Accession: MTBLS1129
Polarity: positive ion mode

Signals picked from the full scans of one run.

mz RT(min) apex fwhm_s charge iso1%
268.318 6.32 4.7e3 3 - -
774.464 6.32 4.2e3 3 - -
314.030 6.32 4.0e3 5 - -
269.643 6.33 1.7e4 4 - -
997.677 6.33 1.4e4 4 1 40
269.160 6.33 1.1e4 4 - -
297.148 6.33 9.2e3 5 2 33
351.202 6.33 9.0e3 4 3 71
521.639 6.33 7.3e3 4 3 65
336.220 6.33 5.4e3 4 - -
296.056 6.33 3.7e3 4 - -
289.177 6.33 1.6e4 5 - -
366.336 6.33 1.3e4 3 1 23
522.795 6.33 1.1e4 4 - -
342.335 6.33 8.9e3 5 1 23
374.190 6.33 8.6e3 4 2 45
595.259 6.33 7.7e3 4 1 35
277.665 6.33 7.2e3 6 2 38
148.533 6.33 4.3e3 5 - -
290.177 6.33 4.2e3 4 - -
783.961 6.33 3.4e3 4 2 81
564.315 6.34 2.4e4 5 1 28
775.984 6.34 2.3e4 3 2 77
534.790 6.34 9.3e3 4 1 36
565.784 6.34 8.5e3 4 - -
543.275 6.34 6.5e3 4 2 54
603.411 6.34 4.8e3 6 - -
564.772 6.34 4.8e3 5 - -
768.001 6.34 4.3e3 3 2 93
140.543 6.34 4.0e3 5 - -
765.978 6.34 2.4e4 4 2 97
582.369 6.34 1.3e4 4 1 16
797.475 6.34 1.2e4 5 2 75
557.797 6.34 1.1e4 5 2 45
805.463 6.34 9.5e3 4 2 76
788.984 6.34 7.8e3 3 2 92
557.290 6.34 7.7e3 5 - -
240.099 6.34 7.4e3 5 - -
518.732 6.35 1.8e4 4 - -
301.634 6.35 1.5e4 5 2 42
559.381 6.35 8.4e3 4 - -
318.119 6.35 7.0e3 4 - -
566.297 6.35 4.8e3 4 2 34
522.589 6.35 2.3e4 3 - -
598.277 6.35 1.0e4 6 1 20
570.353 6.35 8.6e3 3 1 27
559.387 6.35 8.5e3 3 - -
602.275 6.35 7.9e3 6 - -
272.669 6.35 6.0e3 3 - -
778.988 6.35 4.8e3 2 2 110
502.347 6.36 1.7e4 1 - -
318.619 6.36 7.2e3 3 - -
586.305 6.36 6.4e3 3 1 24
521.790 6.36 4.3e3 3 - -
504.342 6.36 4.2e3 3 - -
665.256 6.36 4.0e3 4 - -
664.245 6.36 3.8e3 4 - -
619.263 6.36 3.4e3 3 - -
603.296 6.36 1.9e4 2 1 20
606.308 6.36 1.3e4 3 - -
553.316 6.36 5.3e3 4 - -
618.246 6.36 4.7e3 3 - -
471.330 6.37 2.5e4 4 - -
337.273 6.37 1.1e4 5 1 22
532.621 6.37 5.0e3 2 - -
299.167 6.37 3.5e3 5 - -
402.352 6.37 1.4e4 4 1 17
547.232 6.37 6.1e3 3 1 30
488.583 6.37 5.6e3 2 - -
531.267 6.37 5.5e3 3 - -
560.411 6.37 4.4e3 3 1 31
214.091 6.38 3.0e4 7 - -
472.359 6.38 1.3e4 3 1 29
516.386 6.38 7.3e3 2 - -
509.287 6.38 7.0e3 3 - -
383.278 6.38 2.7e4 4 - -
428.333 6.38 1.3e4 3 1 24
255.942 6.38 8.1e3 3 - -
98.961 6.38 6.0e3 8 - -
130.967 6.38 6.0e3 7 - -
112.978 6.38 6.0e3 5 - -
239.966 6.38 5.7e3 5 - -
465.256 6.38 5.5e3 3 1 22
272.933 6.38 4.9e3 4 - -
435.307 6.38 4.8e3 3 2 67
315.181 6.38 4.3e3 4 - -
437.200 6.38 4.2e3 4 - -
214.918 6.39 2.6e4 4 - -
97.992 6.39 2.3e4 6 - -
158.028 6.39 1.7e4 6 - -
143.997 6.39 1.4e4 4 - -
142.977 6.39 1.4e4 5 - -
271.154 6.39 1.0e4 4 1 18
167.011 6.39 9.1e3 3 - -
123.040 6.39 8.8e3 6 - -
255.945 6.39 8.6e3 4 - -
327.248 6.39 8.6e3 5 1 18
110.008 6.39 7.9e3 4 - -
371.265 6.39 5.5e3 6 2 37
134.117 6.39 5.2e3 4 - -
91.505 6.39 4.2e3 7 - -
198.941 6.39 3.8e3 4 - -
399.769 6.39 3.6e3 6 - -
156.041 6.39 3.6e3 6 - -
377.209 6.39 3.2e3 4 - -
400.546 6.39 2.5e4 3 - -
124.086 6.39 2.2e4 5 - -
84.960 6.39 1.7e4 5 - -
317.207 6.39 1.1e4 3 - -
167.013 6.39 9.5e3 5 - -
140.999 6.39 7.2e3 6 - -
128.019 6.39 7.0e3 5 - -
363.249 6.39 3.7e3 3 - -
184.985 6.39 3.4e3 5 - -
158.961 6.39 3.2e3 6 - -
151.036 6.39 3.2e3 4 - -
422.322 6.40 2.0e4 3 1 23
81.522 6.40 1.7e4 6 - -
507.296 6.40 1.1e4 3 2 49
61.008 6.40 6.1e3 5 - -
356.280 6.40 5.8e3 4 - -
232.927 6.40 4.0e3 4 - -
408.294 6.40 3.7e3 3 1 38
225.911 6.40 3.2e3 3 - -
90.507 6.40 9.3e3 7 - -
303.231 6.40 7.6e3 4 1 23
258.130 6.40 3.7e3 4 - -
99.513 6.40 3.4e3 6 - -
139.018 6.40 3.4e3 5 - -
301.076 6.40 3.2e3 4 - -
587.160 6.41 5.1e3 3 - -
804.550 6.41 3.9e3 3 1 48
279.096 6.42 1.0e4 3 - -
725.554 6.42 8.5e3 3 1 40
828.547 6.42 5.9e3 3 1 42
804.543 6.42 4.3e3 3 1 44
648.211 6.42 3.8e3 3 - -
594.351 6.42 3.4e3 2 - -
603.231 6.42 3.4e3 2 - -
778.535 6.42 3.2e3 3 - -
301.608 6.42 1.2e4 4 2 31
586.240 6.42 7.2e3 4 - -
629.315 6.43 1.6e4 2 1 21
581.253 6.43 7.6e3 3 1 24
564.259 6.43 6.3e3 3 1 57
412.341 6.43 5.7e3 3 1 40
316.230 6.43 4.9e3 4 - -
287.608 6.43 4.6e3 4 - -
548.281 6.43 4.3e3 4 1 44
293.619 6.43 3.9e3 3 2 36
527.243 6.43 5.2e3 3 2 38
366.172 6.43 3.5e3 3 - -
310.603 6.43 3.3e3 3 - -
498.230 6.44 2.7e4 3 - -
457.203 6.44 2.4e4 3 - -
491.295 6.44 2.2e4 2 2 49
981.579 6.44 2.1e4 2 1 46
518.757 6.44 1.8e4 2 - -
536.228 6.44 1.7e4 3 1 30
510.268 6.44 1.2e4 2 2 63
758.408 6.44 1.1e4 2 - -
278.607 6.44 1.0e4 3 - -
470.384 6.44 8.4e3 2 - -
252.643 6.44 6.3e3 3 2 26
954.508 6.44 6.0e3 3 - -
531.290 6.44 5.6e3 3 - -
314.642 6.44 4.3e3 11 2 47
261.626 6.44 4.2e3 3 - -
501.278 6.44 3.7e3 2 - -
516.239 6.44 3.4e3 2 1 33
525.738 6.44 3.3e3 3 - -
502.518 6.44 1.8e4 2 - -
481.983 6.44 1.6e4 2 - -
539.279 6.44 1.3e4 3 2 51
778.927 6.44 1.1e4 3 2 87
936.501 6.44 5.5e3 3 1 48
998.056 6.44 3.9e3 2 - -
265.253 6.44 3.9e3 5 - -
269.616 6.44 3.2e3 4 - -
512.316 6.45 1.8e4 3 2 69
322.631 6.45 1.0e4 11 2 34
462.518 6.45 1.0e4 2 - -
419.255 6.45 8.5e3 4 - -
623.298 6.45 7.3e3 11 - -
758.914 6.45 4.8e3 2 - -
791.966 6.45 3.2e3 3 - -
489.775 6.45 5.2e3 4 2 56
529.291 6.45 4.7e3 2 2 57
498.785 6.45 4.1e3 3 - -
528.362 6.46 1.2e4 8 - -
590.329 6.46 5.4e3 10 1 46
422.301 6.46 5.1e3 4 - -
271.653 6.46 4.3e3 4 - -
470.288 6.46 1.4e4 3 2 63
939.566 6.46 1.1e4 3 1 58
282.652 6.46 6.1e3 6 2 29
912.499 6.46 6.1e3 3 - -
976.562 6.46 4.4e3 3 2 102
977.538 6.46 4.0e3 2 1 68
550.318 6.46 3.2e3 5 1 47
